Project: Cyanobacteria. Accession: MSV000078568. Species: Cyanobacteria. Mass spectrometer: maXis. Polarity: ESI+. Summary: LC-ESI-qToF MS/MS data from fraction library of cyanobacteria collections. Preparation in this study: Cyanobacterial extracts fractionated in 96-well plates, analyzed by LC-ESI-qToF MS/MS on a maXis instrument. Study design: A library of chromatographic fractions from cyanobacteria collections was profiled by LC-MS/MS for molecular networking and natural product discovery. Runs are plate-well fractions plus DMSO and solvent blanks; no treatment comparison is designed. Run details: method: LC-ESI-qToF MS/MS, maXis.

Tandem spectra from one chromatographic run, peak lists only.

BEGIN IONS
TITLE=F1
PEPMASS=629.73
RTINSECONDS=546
629.42 999
627.87 62
627.32 58
596.41 49
527.34 51
515.32 50
488.90 50
471.29 50
470.35 57
444.83 49
425.89 55
362.92 63
356.92 42
352.91 59
320.96 46
291.17 59
288.92 104
263.13 79
242.92 65
227.68 47
226.88 46
220.93 53
171.00 50
158.97 62
END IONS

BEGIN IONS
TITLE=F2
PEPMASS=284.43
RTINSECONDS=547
284.29 999
284.20 25
284.16 19
284.12 18
282.88 24
282.28 14
268.30 23
265.25 20
256.49 18
248.24 22
247.24 17
243.22 24
241.15 16
226.05 16
224.24 16
219.21 15
217.36 19
214.21 19
205.13 18
178.16 16
177.17 18
167.24 16
156.17 24
151.16 20
150.09 16
141.38 14
116.10 16
113.13 18
102.09 18
62.81 22
48.15 14
END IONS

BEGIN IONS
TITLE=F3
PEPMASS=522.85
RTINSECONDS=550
522.87 24
522.59 999
521.26 28
521.17 37
520.57 67
509.45 50
506.35 36
502.22 45
489.29 47
483.41 36
452.13 36
446.12 39
417.20 38
394.37 41
388.95 39
388.85 47
386.85 40
385.18 36
372.18 57
360.88 38
346.63 35
333.98 48
319.88 40
317.24 42
287.84 43
272.99 43
270.31 36
258.52 37
252.87 39
231.14 54
209.22 37
173.09 37
170.95 39
159.11 51
144.09 61
125.89 42
END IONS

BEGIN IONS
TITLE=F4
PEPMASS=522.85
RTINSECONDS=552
522.59 999
521.33 29
520.62 41
520.58 70
519.33 35
508.44 32
503.31 44
489.31 63
461.27 48
457.30 52
454.98 41
443.26 36
430.77 36
388.87 40
349.60 36
320.87 39
316.19 55
263.17 44
257.09 37
252.88 62
240.17 45
235.14 35
226.95 35
185.89 48
163.90 40
110.96 36
96.31 54
47.21 55
END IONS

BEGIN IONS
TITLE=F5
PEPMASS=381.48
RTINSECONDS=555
381.30 999
379.23 26
378.84 29
378.80 31
378.30 35
365.34 34
360.75 49
343.14 51
331.21 52
315.45 38
313.18 31
306.28 38
305.16 29
295.81 31
288.59 35
282.98 29
255.18 41
239.24 47
209.15 40
188.04 40
181.08 32
177.13 42
155.10 35
152.95 34
147.94 29
137.09 36
132.99 32
127.11 35
112.12 36
110.10 52
109.10 78
63.04 35
59.98 35
END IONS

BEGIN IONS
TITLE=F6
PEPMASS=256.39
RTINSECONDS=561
256.60 12
256.26 999
243.82 14
240.52 16
239.25 10
238.26 14
234.89 13
218.59 14
213.18 12
210.22 15
206.15 16
197.02 14
190.97 14
185.94 16
178.56 14
175.48 15
172.02 13
170.79 13
169.99 11
168.66 12
159.70 14
157.26 17
156.89 15
128.98 13
127.13 13
116.25 13
111.13 17
109.56 13
106.65 12
106.05 14
101.81 13
98.51 14
71.07 12
END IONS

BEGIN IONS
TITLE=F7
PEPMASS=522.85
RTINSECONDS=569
522.60 999
521.21 25
519.29 22
481.28 24
474.92 32
461.73 24
453.89 23
453.27 21
445.31 22
411.35 21
396.21 29
389.24 26
385.16 33
377.87 25
343.16 24
330.22 30
320.86 21
318.91 24
298.91 21
277.00 22
271.31 27
270.31 27
268.30 22
259.19 21
252.88 22
226.95 22
221.09 28
214.15 25
205.92 24
184.89 38
175.06 22
173.15 21
171.04 22
139.05 25
95.09 26
75.69 25
END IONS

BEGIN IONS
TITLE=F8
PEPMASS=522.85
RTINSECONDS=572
522.60 999
522.54 19
521.35 21
520.58 45
479.27 20
457.83 20
444.28 21
425.32 23
416.15 21
411.88 21
403.44 19
397.98 22
394.61 25
388.85 27
372.71 22
354.95 21
337.16 19
321.86 19
320.87 21
304.91 20
303.08 22
288.92 19
270.31 100
268.85 20
252.87 24
243.18 32
226.95 19
221.05 19
214.15 32
213.02 20
188.10 20
184.89 21
181.82 22
158.97 21
144.07 24
136.07 21
END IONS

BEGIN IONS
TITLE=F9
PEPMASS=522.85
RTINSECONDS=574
522.59 999
522.54 23
521.32 19
520.58 34
520.43 19
519.87 19
519.41 19
518.44 19
508.52 17
503.33 18
494.40 22
488.45 18
482.28 18
457.35 17
453.16 19
448.02 20
425.81 17
424.89 18
407.84 19
407.03 19
386.83 18
385.24 19
371.15 18
365.13 18
328.85 21
320.86 18
319.87 17
300.97 22
283.17 21
282.31 21
277.17 17
271.32 26
270.31 19
252.87 38
214.15 19
147.32 24
END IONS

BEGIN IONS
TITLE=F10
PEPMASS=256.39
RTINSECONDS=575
256.71 29
256.26 999
250.23 28
238.25 34
231.05 35
223.13 32
200.69 36
196.12 27
195.14 27
191.62 27
189.05 31
181.09 28
174.89 33
164.83 44
152.57 31
150.09 36
113.02 28
62.52 34
END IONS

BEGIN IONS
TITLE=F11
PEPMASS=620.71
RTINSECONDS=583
620.91 500
620.55 72
620.41 999
620.33 79
618.43 89
617.94 72
617.42 122
584.36 122
582.90 104
577.29 87
564.25 81
524.22 79
522.28 83
522.23 224
521.23 104
517.29 100
499.35 75
487.30 77
482.95 73
420.89 104
401.92 93
385.23 75
380.27 108
354.90 73
336.74 79
335.09 79
311.29 130
310.84 79
308.15 79
280.88 79
237.28 87
235.14 95
226.95 104
223.09 83
161.02 79
158.96 83
END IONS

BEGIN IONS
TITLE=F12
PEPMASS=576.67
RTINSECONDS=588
576.88 525
576.45 82
576.38 999
574.91 55
574.55 49
574.50 74
574.41 169
573.91 64
573.39 68
573.34 57
566.41 51
565.38 84
561.64 51
540.86 51
514.79 51
507.15 53
473.94 63
444.86 54
442.87 56
428.24 48
420.21 54
378.90 48
369.84 56
365.13 50
349.25 50
338.26 48
321.21 49
308.03 56
307.12 44
306.89 50
301.89 49
265.97 44
226.95 62
217.10 46
203.15 52
144.08 62
END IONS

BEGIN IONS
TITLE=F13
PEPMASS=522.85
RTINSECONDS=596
523.19 17
522.81 18
522.77 17
522.60 999
521.32 28
521.26 26
521.13 18
520.59 33
515.82 19
507.40 19
504.30 20
489.25 23
485.43 21
457.00 27
452.21 19
424.52 25
416.64 20
410.18 19
387.25 23
372.17 18
362.92 24
337.07 18
321.85 17
320.86 38
317.21 17
315.15 23
292.30 17
276.66 27
272.32 20
271.32 20
270.31 21
269.30 22
232.13 21
184.88 18
149.57 19
133.06 18
END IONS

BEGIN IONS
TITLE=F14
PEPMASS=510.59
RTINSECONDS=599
510.85 301
510.57 117
510.34 352
510.24 42
508.58 999
508.33 62
507.30 39
500.35 57
499.86 69
499.35 43
492.55 38
489.80 35
481.25 39
476.71 48
446.84 47
442.11 53
423.81 44
407.20 39
399.24 43
397.24 38
373.20 50
369.37 54
330.24 45
329.25 38
317.37 44
317.14 39
316.80 38
279.23 45
228.23 43
227.95 89
226.94 56
219.12 48
174.10 41
167.92 43
155.17 39
133.09 42
END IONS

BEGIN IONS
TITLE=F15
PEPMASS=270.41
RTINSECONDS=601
270.28 999
270.21 22
268.26 21
268.19 24
252.26 32
244.26 28
241.16 28
234.89 27
230.96 24
227.13 21
225.55 21
211.09 24
201.50 27
184.88 24
173.07 22
163.14 22
158.96 21
142.28 31
140.95 25
135.00 23
131.33 24
119.81 32
107.31 25
63.23 21
60.03 28
59.88 26
END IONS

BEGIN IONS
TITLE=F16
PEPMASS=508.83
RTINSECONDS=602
508.58 999
507.32 160
506.56 56
499.36 61
492.55 62
464.26 61
437.41 65
385.37 59
371.16 100
356.27 54
335.11 62
332.79 53
321.18 59
316.63 59
314.35 73
301.97 54
270.27 45
268.31 59
261.14 80
257.30 62
257.26 65
256.26 62
254.25 98
242.28 56
185.88 53
158.99 89
END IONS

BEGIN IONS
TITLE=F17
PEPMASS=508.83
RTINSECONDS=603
508.58 999
507.32 135
507.24 63
506.56 80
506.32 65
505.56 58
500.36 67
492.51 62
485.00 62
474.31 77
467.82 77
464.51 52
453.21 77
421.84 62
418.78 74
308.96 87
303.89 72
279.08 72
256.25 84
232.64 95
213.07 70
200.10 75
184.89 70
182.90 65
158.96 117
131.26 62
END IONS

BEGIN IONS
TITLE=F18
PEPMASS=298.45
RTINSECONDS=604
298.39 21
298.35 80
298.31 999
258.28 35
257.24 32
255.13 45
184.89 64
182.89 34
163.03 34
123.38 35
117.95 31
86.35 35
END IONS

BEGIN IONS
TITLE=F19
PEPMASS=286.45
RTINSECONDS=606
286.31 999
284.33 59
284.30 76
284.17 63
268.30 68
243.88 65
216.93 45
185.12 83
181.16 59
158.53 80
107.97 63
99.67 65
90.42 60
57.20 80
END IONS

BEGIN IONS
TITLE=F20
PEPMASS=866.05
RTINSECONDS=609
863.08 408
862.64 500
850.70 438
836.82 428
832.78 489
796.79 642
756.71 428
746.46 408
731.77 479
728.78 866
712.48 479
675.88 418
660.81 479
608.88 550
592.83 408
565.28 489
527.09 581
525.09 398
522.62 428
498.89 398
486.00 561
465.21 438
430.91 734
421.23 408
388.85 408
375.16 418
332.81 428
320.86 887
252.88 999
252.15 541
227.96 550
226.95 714
200.15 438
184.89 489
158.96 653
90.97 469
END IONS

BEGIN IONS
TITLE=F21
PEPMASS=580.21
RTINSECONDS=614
580.43 590
580.35 409
579.91 530
577.23 505
576.52 831
572.43 566
538.40 638
495.29 855
466.25 590
464.51 421
446.87 361
444.86 493
442.86 289
416.02 457
354.08 470
320.87 349
308.89 530
306.89 409
226.95 759
218.90 457
173.15 650
158.96 999
125.34 421
95.11 554
END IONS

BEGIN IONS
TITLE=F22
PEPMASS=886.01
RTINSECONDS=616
536.34 14
513.32 19
499.25 13
498.31 24
497.31 46
496.58 48
496.30 433
495.57 276
495.37 19
495.30 999
495.24 15
495.17 15
494.68 14
494.56 676
494.46 22
494.40 15
493.55 23
492.55 19
474.95 13
415.28 21
414.27 88
413.26 488
413.04 15
411.47 19
408.48 13
347.12 15
320.86 13
305.13 13
303.66 14
302.15 22
265.96 14
229.69 13
226.95 33
158.96 19
86.36 14
57.43 13
END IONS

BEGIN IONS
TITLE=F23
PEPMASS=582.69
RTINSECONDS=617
582.99 35
582.90 511
582.85 39
582.40 999
581.13 34
580.93 78
580.75 47
580.61 38
580.42 42
579.91 46
579.35 33
563.51 34
550.32 42
536.59 36
534.85 37
508.20 35
497.21 38
495.33 50
466.89 36
447.90 25
445.87 43
414.28 73
413.27 81
370.00 50
328.17 43
315.20 37
313.20 36
311.91 37
307.97 43
302.90 41
253.06 37
226.95 41
214.16 52
191.98 43
189.13 46
108.08 41
END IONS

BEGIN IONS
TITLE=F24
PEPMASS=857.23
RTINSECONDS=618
854.59 37
853.54 37
791.81 33
719.86 39
657.86 35
637.63 42
616.19 33
600.84 33
600.80 39
505.09 37
504.35 35
503.26 45
468.54 81
467.54 239
467.36 41
466.62 50
466.53 999
465.56 39
465.22 33
447.71 33
437.40 33
430.93 49
430.90 54
429.13 46
413.27 40
395.49 37
378.85 41
322.86 33
314.85 33
300.17 38
279.24 37
266.59 33
226.95 121
191.11 33
177.12 35
119.60 34
END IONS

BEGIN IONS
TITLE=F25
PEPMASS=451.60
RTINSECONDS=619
451.37 999
451.20 72
448.47 55
416.67 60
414.27 220
413.77 60
413.26 683
409.27 51
381.32 60
372.16 53
354.81 58
323.22 55
302.37 70
301.15 47
292.39 69
217.67 60
207.88 53
174.78 76
171.64 82
158.96 77
END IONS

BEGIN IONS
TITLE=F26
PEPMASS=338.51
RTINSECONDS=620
338.34 999
338.20 70
338.11 84
322.32 127
321.32 264
321.28 98
320.33 59
304.30 124
303.30 42
296.30 59
268.14 57
265.25 64
254.25 57
252.84 79
251.68 60
208.86 56
197.66 54
191.18 70
170.15 73
152.15 65
149.13 107
143.14 90
139.17 59
139.15 59
139.11 76
135.11 121
133.26 76
125.13 62
116.41 85
114.09 64
111.11 56
82.08 81
END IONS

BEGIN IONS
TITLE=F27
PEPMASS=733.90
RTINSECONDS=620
733.65 76
733.54 999
730.62 90
702.87 76
698.50 84
671.03 78
665.42 97
664.46 82
624.86 84
498.90 124
495.58 78
495.55 107
494.56 76
465.21 78
463.07 73
447.01 73
434.89 76
433.78 103
430.92 94
394.30 101
393.30 105
388.12 80
356.06 86
354.37 76
347.30 78
347.19 80
330.24 90
314.94 90
281.16 80
270.99 86
236.90 88
228.95 103
228.27 82
226.95 539
158.96 82
64.83 88
END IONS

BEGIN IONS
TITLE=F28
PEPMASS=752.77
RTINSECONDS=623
750.50 71
713.36 151
712.39 287
711.48 67
711.38 862
710.38 373
709.38 999
704.37 71
689.52 71
687.47 83
683.42 73
682.39 99
677.33 71
642.84 71
589.74 79
545.15 83
529.01 69
524.83 71
522.64 81
521.21 77
483.87 145
431.29 107
413.27 359
400.82 69
367.27 71
352.81 85
348.12 85
321.90 77
321.16 79
301.14 79
294.94 85
247.07 91
226.95 252
184.88 81
161.10 77
158.96 101
END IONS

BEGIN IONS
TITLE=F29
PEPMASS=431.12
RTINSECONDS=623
431.38 65
431.35 50
431.26 112
431.23 65
429.31 82
429.25 130
428.34 73
414.87 60
388.85 87
369.98 77
362.92 77
319.04 58
317.17 67
311.30 62
296.86 65
252.89 72
249.04 65
228.96 58
227.95 77
227.41 85
226.95 999
226.82 60
226.77 75
224.10 83
184.89 140
170.07 75
158.96 156
123.05 77
109.24 73
90.98 82
END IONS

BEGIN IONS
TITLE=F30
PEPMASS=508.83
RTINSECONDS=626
509.21 37
508.58 999
506.58 39
506.31 67
504.13 43
487.81 41
482.62 38
477.24 48
464.53 87
450.96 49
439.13 49
406.80 42
371.16 67
360.33 40
339.15 41
306.89 66
304.16 38
272.31 36
271.31 45
270.31 43
260.89 48
256.30 37
256.27 45
226.95 58
184.89 39
158.96 48
END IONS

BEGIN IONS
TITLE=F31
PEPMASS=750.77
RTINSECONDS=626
750.49 50
750.39 67
746.84 44
729.40 41
728.88 49
713.39 50
712.46 51
712.38 269
711.38 392
710.38 457
709.38 999
709.26 50
694.35 76
655.42 48
645.68 48
637.29 41
612.77 54
548.33 46
536.90 45
536.79 46
525.27 51
522.67 45
480.99 44
457.24 46
453.16 43
444.45 47
440.39 39
439.17 46
427.68 44
419.19 43
413.26 84
362.92 54
362.17 45
336.84 39
329.24 48
226.95 134
END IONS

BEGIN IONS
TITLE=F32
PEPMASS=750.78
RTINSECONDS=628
749.23 49
747.85 76
746.83 90
720.43 49
714.86 48
713.38 68
712.38 196
711.38 668
710.38 434
709.82 60
709.38 999
708.79 55
695.35 71
694.36 64
693.44 45
693.36 110
658.98 47
653.37 46
631.45 59
618.19 69
550.85 48
518.82 67
494.65 55
487.18 49
456.84 53
413.26 55
406.41 50
388.84 45
362.93 54
301.20 52
262.91 45
228.97 54
226.95 47
175.01 55
158.96 77
146.27 43
END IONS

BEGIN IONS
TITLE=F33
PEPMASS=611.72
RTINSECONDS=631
611.92 645
611.42 999
609.92 87
609.53 85
609.34 155
605.46 98
582.39 83
580.04 98
564.42 83
558.26 81
545.18 92
537.90 81
514.77 79
492.56 79
479.31 94
475.01 81
465.21 79
440.17 92
395.29 85
333.27 111
330.24 105
321.85 87
306.89 96
282.36 144
282.31 96
282.28 87
277.17 79
270.97 79
267.11 96
243.68 96
226.95 135
198.97 107
170.12 120
158.96 85
135.05 79
133.00 151
END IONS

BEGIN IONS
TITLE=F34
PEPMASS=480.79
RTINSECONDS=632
481.11 13
480.91 9
480.66 9
480.55 999
478.51 16
478.00 12
477.37 13
476.60 17
474.32 15
445.29 17
436.98 14
434.39 20
421.95 14
420.80 15
414.99 13
414.27 13
413.27 38
411.13 13
365.81 17
285.29 19
284.82 13
278.90 13
271.32 13
257.30 17
238.92 14
226.95 18
226.25 17
221.12 18
201.05 14
197.11 13
179.10 14
158.97 16
END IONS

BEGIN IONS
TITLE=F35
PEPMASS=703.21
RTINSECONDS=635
703.41 67
701.39 51
699.94 56
699.50 62
634.88 66
633.44 64
626.80 54
619.39 56
567.90 74
566.89 242
505.93 57
498.90 340
498.82 60
494.57 102
476.20 56
469.92 88
435.28 56
430.91 999
416.13 56
407.24 51
369.87 52
368.99 51
362.92 296
353.80 59
307.19 66
296.89 82
294.94 57
257.11 68
227.95 95
226.95 467
226.92 67
184.89 74
176.01 51
158.96 159
115.05 80
47.32 71
END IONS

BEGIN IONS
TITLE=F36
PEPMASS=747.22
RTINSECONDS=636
747.55 19
746.85 79
745.43 22
744.89 17
744.82 22
725.15 20
711.38 210
710.38 209
709.38 999
695.38 24
694.42 20
693.35 69
652.77 18
633.82 18
625.05 17
599.15 20
568.94 22
566.90 17
487.18 17
472.89 18
467.17 22
446.91 19
442.86 26
430.92 18
410.32 19
387.21 17
378.90 20
361.49 17
343.13 21
339.11 17
306.90 22
275.12 20
243.16 18
227.96 16
226.95 57
209.13 17
END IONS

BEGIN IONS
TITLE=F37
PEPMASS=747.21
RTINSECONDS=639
746.84 54
745.42 19
712.38 32
711.71 27
711.38 293
710.38 366
709.55 19
709.38 999
695.35 42
694.42 22
693.34 81
679.36 25
653.31 19
614.40 20
611.98 20
611.41 20
579.77 21
525.81 21
523.32 24
510.86 21
494.56 26
472.91 19
460.03 27
447.14 24
418.85 20
390.85 19
388.84 19
362.92 22
347.18 20
334.85 19
320.86 22
305.05 26
226.95 92
158.96 24
62.47 21
61.90 19
END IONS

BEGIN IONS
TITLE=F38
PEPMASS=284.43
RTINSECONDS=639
284.36 28
284.29 999
282.59 29
282.46 38
248.23 24
245.89 36
243.88 48
227.22 27
216.93 33
212.76 27
181.36 36
180.18 24
161.06 38
149.06 24
146.57 31
146.00 23
116.82 32
114.13 30
59.50 24
END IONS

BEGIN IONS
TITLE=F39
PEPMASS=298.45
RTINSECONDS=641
298.45 33
298.31 999
298.20 54
298.16 49
296.29 38
295.62 31
276.60 40
268.25 36
258.28 47
254.10 33
252.87 49
251.20 32
243.17 33
241.14 44
241.09 31
235.13 40
228.95 42
200.94 44
186.89 47
184.89 151
158.97 34
111.79 32
101.58 35
END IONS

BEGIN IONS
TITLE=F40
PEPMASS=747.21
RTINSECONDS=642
746.84 32
744.83 16
712.36 20
711.38 236
710.38 400
709.38 999
708.64 12
695.35 22
694.34 27
693.35 32
653.31 17
639.06 12
608.87 13
596.11 15
542.80 13
541.82 12
534.50 13
474.85 12
472.90 14
430.90 12
420.89 12
362.93 13
337.85 12
318.94 14
298.93 13
273.17 16
270.00 11
268.84 15
268.30 14
263.03 12
226.95 52
216.92 14
184.89 11
132.99 16
129.98 12
62.33 19
END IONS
